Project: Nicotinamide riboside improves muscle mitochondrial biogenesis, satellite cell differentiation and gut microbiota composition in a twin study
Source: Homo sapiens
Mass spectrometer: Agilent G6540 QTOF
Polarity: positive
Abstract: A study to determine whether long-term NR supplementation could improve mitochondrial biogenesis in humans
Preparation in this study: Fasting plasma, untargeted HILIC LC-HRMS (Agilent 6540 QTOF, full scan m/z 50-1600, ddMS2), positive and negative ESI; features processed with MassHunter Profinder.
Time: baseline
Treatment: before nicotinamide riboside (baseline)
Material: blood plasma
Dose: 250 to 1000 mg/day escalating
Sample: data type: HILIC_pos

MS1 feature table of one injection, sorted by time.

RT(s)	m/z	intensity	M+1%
683	277.199	7.2e2	-
683	193.145	5.5e2	-
683	366.317	4.4e2	-
683	223.152	4.4e2	-
683	255.206	4.1e2	-
683	295.225	3.7e2	-
683	498.400	6.4e2	-
683	758.571	5.1e2	-
684	199.129	1.2e3	-
684	200.162	6.1e2	-
684	169.086	5.2e2	-
684	572.452	4.8e2	-
685	229.198	1.5e3	-
685	334.307	9.0e2	-
685	347.315	7.5e2	-
685	585.476	6.9e2	-
685	306.280	6.7e2	-
685	440.381	6.6e2	-
685	209.161	5.8e2	-
685	131.162	5.5e2	-
685	145.075	5.3e2	-
685	703.540	4.8e2	-
685	398.372	4.5e2	-
685	341.132	4.4e2	-
685	267.175	3.7e2	-
686	437.371	4.1e2	-
686	213.145	8.6e2	-
686	240.195	5.9e2	-
686	223.177	4.3e2	-
686	167.154	4.1e2	-
686	746.561	4.1e2	-
686	732.547	4.0e2	-
687	147.055	5.3e2	-
687	251.156	5.2e2	-
687	226.122	5.0e2	-
687	167.117	4.6e2	-
687	212.119	3.9e2	-
687	319.283	6.8e2	-
687	318.023	5.6e2	-
687	199.180	4.6e2	-
687	172.097	4.2e2	-
689	363.311	9.4e2	-
689	211.089	6.4e2	-
689	107.070	5.4e2	-
689	454.395	4.2e2	-
689	279.158	6.7e2	-
689	149.023	5.7e2	-
689	200.130	4.1e2	-
689	305.267	4.0e2	-
690	209.164	6.0e2	-
690	408.331	5.4e2	-
690	356.316	5.0e2	-
690	200.165	4.9e2	-
690	211.170	4.8e2	-
690	223.989	4.1e2	-
691	288.255	5.1e2	-
691	716.553	3.8e2	-
691	72.044	8.1e2	-
691	114.055	5.1e2	-
691	244.262	4.6e2	-
692	121.088	5.3e2	-
692	155.118	4.7e2	-
692	336.272	4.5e2	-
692	280.264	4.1e2	-
692	546.399	4.0e2	-
692	421.352	3.7e2	-
692	394.164	8.2e2	-
692	372.276	7.2e2	-
693	227.171	1.7e3	-
693	243.135	6.5e2	-
693	366.315	4.9e2	-
693	484.410	4.6e2	-
693	328.214	4.3e2	-
693	400.303	3.7e2	-
693	300.289	3.7e2	-
694	440.383	5.8e2	-
694	138.102	4.5e2	-
694	716.545	4.0e2	-
694	258.224	4.0e2	-
694	112.039	6.5e2	-
694	453.346	5.8e2	-
694	172.133	5.6e2	-
694	208.169	5.5e2	-
695	351.329	9.4e2	-
695	347.313	7.0e2	-
695	279.161	4.5e2	-
695	542.446	4.3e2	-
695	131.080	3.8e2	-
695	381.340	8.4e2	-
695	528.426	6.5e2	-
695	542.427	5.0e2	-
695	422.344	4.8e2	-
695	240.197	4.7e2	-
695	335.278	4.1e2	-
696	547.400	6.0e2	-
696	223.216	5.4e2	-
696	392.341	3.8e2	-
697	378.322	7.7e2	-
697	406.203	3.9e2	-
697	258.203	3.7e2	-
697	251.185	6.4e2	-
697	124.039	5.9e2	-
698	385.350	1.2e3	-
698	90.935	9.1e2	-
698	111.055	7.6e2	-
698	311.188	4.7e2	-
698	156.138	4.5e2	-
698	629.501	4.5e2	-
698	454.379	5.3e2	-
698	141.102	4.3e2	-
698	586.453	4.0e2	-
699	199.131	1.0e3	-
699	528.436	7.0e2	-
699	223.217	5.6e2	-
699	297.242	4.7e2	-
699	382.332	4.6e2	-
699	111.091	4.3e2	-
699	110.059	3.8e2	-
700	213.142	7.1e2	-
700	410.347	5.9e2	-
700	309.226	5.5e2	-
700	392.288	5.2e2	-
700	74.096	4.1e2	-
700	251.154	7.5e2	-
700	290.285	6.4e2	-
700	150.076	4.8e2	-
700	294.251	4.2e2	-
700	343.294	3.9e2	-
701	322.287	1.4e3	-
701	378.326	1.0e3	-
701	237.233	8.5e2	-
701	334.310	7.0e2	-
701	145.076	5.3e2	-
701	708.511	4.8e2	-
701	566.570	4.8e2	-
701	313.327	4.8e2	-
701	305.269	4.5e2	-
701	225.125	4.4e2	-
701	152.101	4.0e2	-
701	542.427	4.0e2	-
702	381.343	7.9e2	-
702	172.169	5.0e2	-
702	341.358	4.7e2	-
702	252.204	4.7e2	-
702	172.095	4.0e2	-
702	200.200	5.5e2	-
702	300.207	4.4e2	-
703	437.372	5.0e2	-
703	211.171	4.7e2	-
703	185.165	4.2e2	-
703	288.252	4.1e2	-
703	337.327	7.3e2	-
703	283.174	4.7e2	-
703	178.124	4.4e2	-
703	311.185	3.8e2	-
704	257.223	1.0e3	-
704	198.184	4.7e2	-
704	128.143	4.3e2	-
705	710.206	7.9e2	-
705	230.175	5.9e2	-
705	200.165	4.8e2	-
705	396.357	6.2e2	-
705	167.153	4.5e2	-
705	170.152	4.4e2	-
706	234.099	5.6e2	-
706	453.350	4.6e2	-
706	172.170	4.4e2	-
706	209.202	4.0e2	-
706	396.334	4.0e2	-
706	155.117	3.9e2	-
706	227.174	2.0e3	-
706	349.295	4.1e2	-
707	422.347	6.3e2	-
707	244.263	5.8e2	-
707	272.223	4.1e2	-
707	211.168	3.8e2	-
708	316.322	8.2e2	-
708	156.138	6.3e2	-
708	211.141	4.7e2	-
708	171.150	4.0e2	-
708	251.248	3.9e2	-
709	227.210	6.3e2	-
709	114.065	6.2e2	-
709	169.086	5.9e2	-
709	279.159	5.7e2	-
709	311.187	4.4e2	-
709	116.071	4.1e2	-
709	312.326	1.9e3	-
709	306.279	5.3e2	-
709	566.566	5.2e2	-
709	279.164	4.7e2	-
709	255.208	4.0e2	-
710	280.238	7.3e2	-
710	283.178	6.5e2	-
710	245.197	5.2e2	-
710	144.137	4.3e2	-
710	356.313	3.7e2	-
711	224.131	7.1e2	-
711	218.076	6.6e2	-
711	209.159	5.8e2	-
